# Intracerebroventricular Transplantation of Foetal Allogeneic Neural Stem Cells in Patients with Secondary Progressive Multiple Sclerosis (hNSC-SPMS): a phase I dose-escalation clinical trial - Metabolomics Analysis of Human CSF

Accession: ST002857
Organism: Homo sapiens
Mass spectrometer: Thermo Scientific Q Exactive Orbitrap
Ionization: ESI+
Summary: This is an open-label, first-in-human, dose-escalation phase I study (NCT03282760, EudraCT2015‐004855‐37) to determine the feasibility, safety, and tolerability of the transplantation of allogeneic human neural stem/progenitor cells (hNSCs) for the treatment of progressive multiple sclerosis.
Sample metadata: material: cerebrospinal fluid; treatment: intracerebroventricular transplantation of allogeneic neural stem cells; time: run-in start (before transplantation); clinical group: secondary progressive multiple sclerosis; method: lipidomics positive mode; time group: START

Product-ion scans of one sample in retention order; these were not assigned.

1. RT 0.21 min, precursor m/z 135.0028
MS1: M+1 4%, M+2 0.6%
62.983 (273)
64.926 (25)
104.992 (59)
135.003 (999)

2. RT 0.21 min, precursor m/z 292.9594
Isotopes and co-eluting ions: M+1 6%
128.954 (999)

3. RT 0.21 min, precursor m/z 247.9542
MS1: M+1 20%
82.946 (999)
104.993 (365)
105.996 (272)

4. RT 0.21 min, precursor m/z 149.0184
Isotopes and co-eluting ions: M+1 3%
62.983 (999)
74.948 (39)
111.989 (43)
149.020 (199)

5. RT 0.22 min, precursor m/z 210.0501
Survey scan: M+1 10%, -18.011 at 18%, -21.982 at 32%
55.840 (72)
98.629 (75)
146.019 (112)
151.048 (100)
210.050 (999)

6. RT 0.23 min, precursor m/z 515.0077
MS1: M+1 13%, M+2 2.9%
80.949 (74)
82.946 (30)
104.993 (789)
128.954 (288)
186.995 (999)
268.998 (407)

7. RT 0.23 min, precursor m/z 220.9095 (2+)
80.949 (999)
104.993 (76)

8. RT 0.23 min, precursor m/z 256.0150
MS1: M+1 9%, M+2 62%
210.983 (8)
256.015 (999)

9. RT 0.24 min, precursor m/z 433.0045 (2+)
80.949 (111)
82.946 (40)
104.993 (999)
128.954 (134)
186.995 (616)
268.998 (65)

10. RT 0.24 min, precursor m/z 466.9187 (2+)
80.949 (910)
104.993 (999)
128.954 (296)
162.951 (99)
186.995 (413)
220.911 (68)
244.954 (606)
268.999 (75)

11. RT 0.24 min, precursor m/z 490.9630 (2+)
80.949 (635)
82.946 (49)
104.993 (999)
128.954 (310)
138.906 (54)
140.903 (40)
162.951 (57)
186.995 (756)
198.862 (52)
244.954 (405)
256.820 (59)
268.998 (223)

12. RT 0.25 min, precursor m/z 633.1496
52.014 (84)
66.930 (78)
80.949 (542)
82.946 (327)
104.993 (902)
108.910 (97)
128.954 (999)
173.220 (96)
186.995 (968)
220.909 (155)
244.953 (849)
246.951 (644)
268.915 (161)
268.999 (628)
292.958 (129)
633.145 (411)

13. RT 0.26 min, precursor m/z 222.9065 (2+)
80.948 (999)
82.946 (969)
104.993 (214)
140.903 (36)
164.920 (49)
225.043 (124)

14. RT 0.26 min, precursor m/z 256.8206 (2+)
80.948 (999)
82.946 (318)
138.906 (58)
140.903 (60)

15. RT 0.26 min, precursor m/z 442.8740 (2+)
80.948 (999)
104.993 (622)
128.954 (125)
162.951 (104)
186.995 (155)
220.909 (188)
244.954 (380)

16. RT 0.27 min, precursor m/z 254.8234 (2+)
80.948 (999)
138.906 (91)

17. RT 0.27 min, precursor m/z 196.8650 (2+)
80.948 (999)

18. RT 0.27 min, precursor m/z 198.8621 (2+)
80.948 (999)
82.946 (486)

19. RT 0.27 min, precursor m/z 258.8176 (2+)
80.949 (999)
82.946 (994)
140.903 (118)
154.969 (48)

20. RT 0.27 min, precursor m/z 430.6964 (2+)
80.949 (999)
82.946 (157)
138.906 (107)
140.904 (49)
196.865 (166)
198.862 (122)
254.823 (67)
256.820 (80)

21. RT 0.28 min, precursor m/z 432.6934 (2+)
80.949 (999)
82.946 (381)
104.993 (843)
128.954 (77)
138.906 (107)
140.904 (89)
186.995 (514)
196.865 (87)
198.862 (207)
200.859 (44)
256.821 (87)
258.817 (51)
268.997 (54)

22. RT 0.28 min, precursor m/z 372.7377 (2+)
80.949 (999)
82.946 (202)
91.058 (49)
138.906 (208)
140.904 (128)
196.865 (150)
198.862 (155)

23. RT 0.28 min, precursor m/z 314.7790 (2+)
80.948 (999)
82.946 (240)
138.906 (75)
140.904 (45)
196.865 (37)
198.862 (53)

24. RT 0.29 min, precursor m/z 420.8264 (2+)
80.949 (999)
82.946 (300)
104.993 (369)
128.954 (59)
140.904 (31)
162.951 (56)
186.995 (58)
198.862 (68)
220.909 (149)
222.906 (162)
244.954 (97)
246.951 (33)

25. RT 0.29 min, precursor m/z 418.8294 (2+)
80.948 (999)
104.993 (285)
128.954 (44)
138.906 (67)
162.951 (57)
186.996 (43)
196.865 (69)
220.909 (249)
244.954 (114)

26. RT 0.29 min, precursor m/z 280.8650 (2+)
80.949 (999)
82.946 (446)
104.993 (147)
140.903 (35)

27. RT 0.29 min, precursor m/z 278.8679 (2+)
80.949 (999)
104.993 (95)
138.906 (42)

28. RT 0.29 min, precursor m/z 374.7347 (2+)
80.949 (999)
82.946 (494)
128.954 (190)
138.907 (145)
140.903 (198)
196.865 (62)
198.862 (212)
200.859 (74)
256.820 (47)

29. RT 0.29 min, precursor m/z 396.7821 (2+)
80.949 (999)
82.946 (269)
104.993 (109)
138.906 (107)
140.904 (54)
196.865 (80)
198.862 (123)
220.909 (149)
222.906 (108)
256.820 (30)

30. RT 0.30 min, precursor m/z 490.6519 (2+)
80.949 (880)
82.946 (144)
104.993 (999)
128.954 (331)
138.906 (72)
140.903 (73)
162.951 (69)
186.995 (735)
196.865 (89)
198.862 (133)
200.859 (43)
244.954 (452)
254.824 (39)
256.820 (135)
258.818 (52)
268.998 (210)

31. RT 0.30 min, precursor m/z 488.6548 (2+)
62.983 (45)
80.949 (999)
82.945 (174)
135.003 (84)
138.907 (271)
140.904 (82)
148.109 (39)
149.018 (52)
196.865 (355)
198.862 (219)
254.823 (176)
256.821 (165)
270.310 (34)

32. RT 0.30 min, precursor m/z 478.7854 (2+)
80.949 (999)
82.945 (252)
104.993 (382)
128.954 (287)
138.906 (38)
162.951 (55)
186.996 (41)
196.865 (51)
198.862 (62)
220.909 (229)
222.906 (140)
244.954 (134)
256.820 (47)

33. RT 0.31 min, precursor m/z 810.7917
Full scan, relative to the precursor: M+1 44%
66.063 (241)
80.948 (607)
104.993 (679)
128.953 (999)
186.995 (279)
191.039 (242)
226.988 (329)
244.954 (684)
246.777 (254)
260.932 (286)
346.997 (294)
549.457 (281)

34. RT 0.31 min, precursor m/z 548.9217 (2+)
80.949 (967)
82.946 (41)
104.993 (971)
128.954 (550)
162.950 (118)
186.995 (777)
191.040 (50)
196.866 (33)
198.862 (36)
220.911 (60)
244.954 (999)
256.822 (48)
268.916 (45)
268.998 (243)

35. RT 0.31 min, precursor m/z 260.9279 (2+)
62.983 (298)
80.948 (98)
82.946 (163)
96.922 (999)
120.966 (50)

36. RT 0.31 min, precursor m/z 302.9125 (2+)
80.949 (999)
104.993 (417)
128.954 (429)
162.951 (31)
186.995 (49)

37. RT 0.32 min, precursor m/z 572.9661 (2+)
80.949 (396)
104.993 (999)
128.954 (608)
162.951 (65)
186.995 (954)
244.954 (575)
268.915 (37)
268.998 (512)
292.959 (80)

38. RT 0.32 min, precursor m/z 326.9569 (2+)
62.983 (36)
80.948 (999)
104.993 (938)
128.954 (649)
162.951 (98)
163.034 (88)
186.995 (124)
244.953 (70)

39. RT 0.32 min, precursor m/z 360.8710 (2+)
62.982 (39)
80.949 (999)
104.993 (465)
128.954 (121)
162.951 (57)
186.995 (49)
220.910 (45)
244.954 (56)

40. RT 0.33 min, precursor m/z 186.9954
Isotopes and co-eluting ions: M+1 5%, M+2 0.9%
104.993 (999)

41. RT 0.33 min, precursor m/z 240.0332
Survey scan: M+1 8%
80.948 (157)
82.946 (81)
158.030 (999)

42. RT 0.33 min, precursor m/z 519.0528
62.982 (68)
80.949 (80)
96.922 (161)
104.993 (46)
128.954 (175)
144.927 (66)
177.026 (49)
178.899 (56)
191.040 (999)
191.077 (158)
192.223 (42)
202.942 (46)
231.032 (148)
295.025 (188)
389.400 (45)

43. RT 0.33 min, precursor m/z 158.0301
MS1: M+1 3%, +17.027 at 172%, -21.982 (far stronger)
111.008 (101)
131.125 (121)
158.030 (999)

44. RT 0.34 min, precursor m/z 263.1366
62.983 (334)
80.949 (60)
82.945 (55)
98.919 (999)
104.993 (73)
120.966 (47)
203.052 (128)
263.136 (64)

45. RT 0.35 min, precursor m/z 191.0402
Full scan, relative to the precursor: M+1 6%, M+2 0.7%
62.983 (28)
167.055 (15)
173.030 (168)
191.040 (999)

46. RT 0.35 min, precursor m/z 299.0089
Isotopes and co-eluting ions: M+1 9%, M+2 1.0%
135.003 (999)

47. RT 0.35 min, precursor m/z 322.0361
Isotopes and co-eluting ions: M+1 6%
104.993 (30)
158.030 (999)
240.032 (30)
299.061 (34)

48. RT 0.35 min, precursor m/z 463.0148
51.964 (34)
62.983 (138)
91.058 (110)
98.919 (48)
104.993 (109)
128.954 (276)
135.003 (999)
144.928 (45)
167.056 (69)
186.995 (59)
223.063 (75)
260.211 (37)
299.062 (158)
304.758 (39)
311.770 (45)
359.027 (62)
440.144 (46)
448.465 (38)

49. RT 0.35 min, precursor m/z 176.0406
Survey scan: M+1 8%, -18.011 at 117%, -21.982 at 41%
62.983 (48)
86.993 (233)
134.019 (999)
135.003 (270)
158.030 (142)
176.041 (361)

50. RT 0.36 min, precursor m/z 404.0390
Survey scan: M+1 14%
110.046 (88)
158.030 (999)
173.832 (66)
240.033 (339)

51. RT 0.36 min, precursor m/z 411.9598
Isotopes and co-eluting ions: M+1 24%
59.896 (173)
82.946 (701)
104.993 (999)
113.857 (185)
128.954 (310)
186.995 (274)
187.998 (268)
220.857 (190)
322.026 (218)
328.899 (249)

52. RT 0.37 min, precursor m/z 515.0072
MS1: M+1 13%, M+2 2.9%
104.993 (865)
128.953 (280)
186.995 (999)
268.998 (419)

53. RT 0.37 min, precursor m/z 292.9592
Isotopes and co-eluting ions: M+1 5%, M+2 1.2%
128.954 (999)

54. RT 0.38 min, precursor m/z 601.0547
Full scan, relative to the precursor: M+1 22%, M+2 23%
72.876 (181)
128.954 (934)
191.040 (999)
191.076 (386)
192.773 (200)
196.014 (205)
210.944 (178)
213.022 (209)
219.278 (191)
253.015 (302)
295.026 (614)
353.223 (210)
383.963 (210)
419.503 (197)

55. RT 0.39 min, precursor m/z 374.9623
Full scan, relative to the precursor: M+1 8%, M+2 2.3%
128.954 (999)

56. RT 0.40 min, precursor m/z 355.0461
54.996 (39)
62.982 (64)
73.047 (68)
91.058 (190)
107.905 (47)
128.954 (208)
178.898 (49)
191.040 (999)
191.077 (613)
213.022 (55)
231.033 (99)
257.016 (44)
285.009 (138)
289.759 (44)

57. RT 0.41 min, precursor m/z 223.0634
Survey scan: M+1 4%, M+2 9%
65.065 (26)
73.048 (38)
80.949 (626)
82.946 (564)
91.058 (93)
104.993 (132)
125.868 (27)
176.986 (34)
204.758 (31)
207.032 (182)
223.064 (999)

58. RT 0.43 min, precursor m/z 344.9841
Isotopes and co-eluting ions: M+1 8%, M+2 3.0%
62.983 (122)
104.993 (999)
117.866 (44)
128.953 (88)
151.874 (47)
262.982 (180)

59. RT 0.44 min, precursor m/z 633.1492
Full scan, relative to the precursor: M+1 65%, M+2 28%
61.895 (236)
104.993 (358)
128.954 (753)
194.193 (284)
471.784 (267)
545.660 (492)
583.076 (285)
633.144 (999)

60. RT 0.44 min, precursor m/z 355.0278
73.048 (141)
91.058 (566)
100.850 (116)
128.953 (368)
191.040 (999)
191.077 (702)
206.189 (129)
285.008 (271)

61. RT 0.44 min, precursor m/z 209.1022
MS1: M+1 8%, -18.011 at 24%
58.010 (40)
67.070 (40)
128.953 (95)
135.081 (257)
149.024 (59)
149.045 (160)
166.167 (47)
167.056 (999)
205.994 (51)
209.104 (93)

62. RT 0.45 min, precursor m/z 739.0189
121.013 (428)
186.994 (641)
254.810 (471)
268.998 (999)
300.956 (510)
458.270 (465)
661.525 (526)
667.063 (492)

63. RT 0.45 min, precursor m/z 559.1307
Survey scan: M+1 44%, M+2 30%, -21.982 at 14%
62.983 (684)
66.074 (123)
104.993 (250)
117.106 (117)
144.985 (499)
146.951 (143)
161.939 (121)
170.142 (131)
186.995 (327)
226.988 (735)
559.133 (999)

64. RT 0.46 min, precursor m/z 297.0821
54.915 (154)
59.897 (179)
91.058 (269)
111.147 (173)
252.736 (194)
271.993 (173)
281.051 (233)
283.032 (999)

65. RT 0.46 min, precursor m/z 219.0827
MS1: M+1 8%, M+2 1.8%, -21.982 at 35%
62.983 (137)
98.976 (112)
134.997 (122)
136.940 (87)
159.051 (553)
177.061 (311)
219.083 (999)

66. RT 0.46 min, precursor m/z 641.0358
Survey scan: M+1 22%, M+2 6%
62.983 (773)
65.030 (284)
156.016 (361)
186.996 (457)
226.988 (999)
268.999 (316)
291.183 (323)
291.215 (365)

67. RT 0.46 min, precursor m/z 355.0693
50.058 (167)
91.058 (970)
105.900 (224)
128.954 (275)
179.223 (228)
191.040 (999)
191.076 (772)
208.160 (262)
285.009 (878)
303.018 (341)
355.069 (338)

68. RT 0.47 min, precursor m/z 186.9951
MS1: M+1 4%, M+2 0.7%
104.993 (999)

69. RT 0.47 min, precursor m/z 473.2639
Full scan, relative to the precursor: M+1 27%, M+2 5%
59.061 (999)

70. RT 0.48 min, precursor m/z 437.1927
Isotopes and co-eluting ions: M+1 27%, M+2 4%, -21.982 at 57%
303.120 (14)
437.193 (999)

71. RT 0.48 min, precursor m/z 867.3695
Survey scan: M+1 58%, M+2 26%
128.953 (134)
176.969 (65)
185.953 (70)
191.168 (81)
213.075 (80)
292.956 (82)
400.927 (87)
453.168 (999)
607.166 (74)
631.846 (87)

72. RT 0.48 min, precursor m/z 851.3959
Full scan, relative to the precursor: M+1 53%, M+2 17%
186.875 (88)
220.274 (71)
233.757 (61)
352.155 (64)
399.857 (62)
437.193 (999)
502.923 (62)
807.741 (65)

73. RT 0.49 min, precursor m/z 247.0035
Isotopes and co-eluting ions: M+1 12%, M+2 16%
82.946 (238)
98.097 (49)
104.993 (999)

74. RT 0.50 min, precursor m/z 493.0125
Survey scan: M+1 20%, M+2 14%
104.993 (999)
128.954 (125)
186.995 (190)
247.004 (551)
329.006 (72)
378.737 (54)
